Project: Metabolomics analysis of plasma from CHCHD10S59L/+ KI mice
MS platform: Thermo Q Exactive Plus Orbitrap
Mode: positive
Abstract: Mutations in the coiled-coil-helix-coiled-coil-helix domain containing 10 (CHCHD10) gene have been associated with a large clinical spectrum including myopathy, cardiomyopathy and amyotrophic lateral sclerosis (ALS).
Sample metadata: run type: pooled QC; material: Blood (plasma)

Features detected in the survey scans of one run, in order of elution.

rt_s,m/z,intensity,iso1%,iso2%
85,141.959,1.0e6,-,-
85,113.964,6.9e5,-,-
85,144.102,2.1e6,-,-
85,127.076,8.8e5,-,-
85,349.211,1.3e6,-,-
85,238.064,9.3e5,-,-
85,365.243,6.8e5,-,-
85,139.988,6.5e5,-,-
85,213.095,5.8e5,-,-
85,813.525,5.5e5,-,-
85,201.103,4.9e5,-,-
85,317.063,3.9e5,-,-
85,182.986,1.3e6,-,-
85,193.144,7.7e5,-,-
85,188.071,5.1e5,-,-
85,831.572,4.5e5,-,-
85,815.541,3.9e5,-,-
86,130.025,6.4e5,-,-
86,258.098,4.0e5,-,-
86,285.299,3.9e5,-,-
86,745.500,1.4e6,-,-
86,361.211,1.1e6,-,-
86,315.192,1.0e6,-,-
86,532.332,7.2e5,-,-
86,185.118,6.7e5,-,-
86,531.490,5.8e5,35,-
86,545.505,4.4e5,-,-
86,575.553,4.3e5,-,-
86,333.216,2.1e6,14,-
86,348.235,1.5e6,-,-
86,247.108,1.1e6,-,-
86,117.092,4.1e5,-,-
86,169.086,4.0e5,-,-
86,128.107,1.5e6,-,-
86,454.365,9.8e5,30,-
86,547.521,7.7e5,35,-
87,283.130,5.0e5,-,-
87,227.212,4.3e5,-,-
87,131.050,1.2e6,-,-
87,409.190,1.1e6,24,30
87,746.503,7.2e5,48,-
87,142.087,1.0e6,-,-
87,233.186,1.0e6,-,-
87,330.248,7.4e5,-,-
87,192.048,5.3e5,-,-
87,124.087,4.6e5,-,-
88,295.203,7.6e5,-,-
88,503.458,4.8e5,-,-
88,168.102,1.0e6,-,-
88,206.082,5.3e5,-,-
88,252.079,4.0e5,-,-
88,803.301,2.0e6,49,16
88,614.183,1.3e6,37,-
88,519.490,7.3e5,-,-
88,520.493,4.2e5,-,-
89,147.052,5.2e5,-,-
89,351.227,4.1e5,-,-
89,177.047,1.1e6,-,-
89,125.060,6.1e5,-,-
89,204.058,5.1e5,-,-
89,305.223,7.4e5,-,-
89,307.211,3.9e5,-,-
90,174.113,2.0e6,-,-
90,363.227,1.3e6,-,-
90,233.093,7.2e5,-,-
90,795.239,1.6e6,56,21
90,265.165,7.1e5,-,-
90,158.154,5.0e5,-,-
90,86.097,4.5e5,-,-
91,194.082,2.1e6,-,-
91,76.040,1.0e6,-,-
91,297.145,6.6e5,-,-
91,162.055,5.7e5,-,-
92,379.216,1.1e6,35,34
92,72.045,8.2e5,-,-
92,209.093,5.6e5,-,-
92,255.175,4.0e5,-,-
92,208.097,1.1e6,-,-
92,347.125,8.5e5,-,-
92,120.081,1.7e6,-,-
92,186.113,1.4e6,-,-
92,291.215,6.8e5,-,-
93,121.029,2.6e6,-,-
93,166.087,9.6e5,-,-
93,196.061,6.7e5,-,-
93,200.128,6.5e5,-,-
94,470.303,7.8e5,37,-
94,207.123,5.8e5,-,-
94,246.134,1.1e6,-,-
94,128.951,8.6e5,-,-
94,195.077,9.4e5,-,-
94,113.964,8.9e5,-,-
94,130.967,4.8e5,-,-
94,251.103,1.5e6,-,-
94,383.303,8.9e5,-,-
94,172.097,8.2e5,-,-
94,154.991,5.2e5,-,-
94,233.983,5.1e5,-,-
94,275.010,4.3e5,-,-
94,238.108,4.0e5,-,-
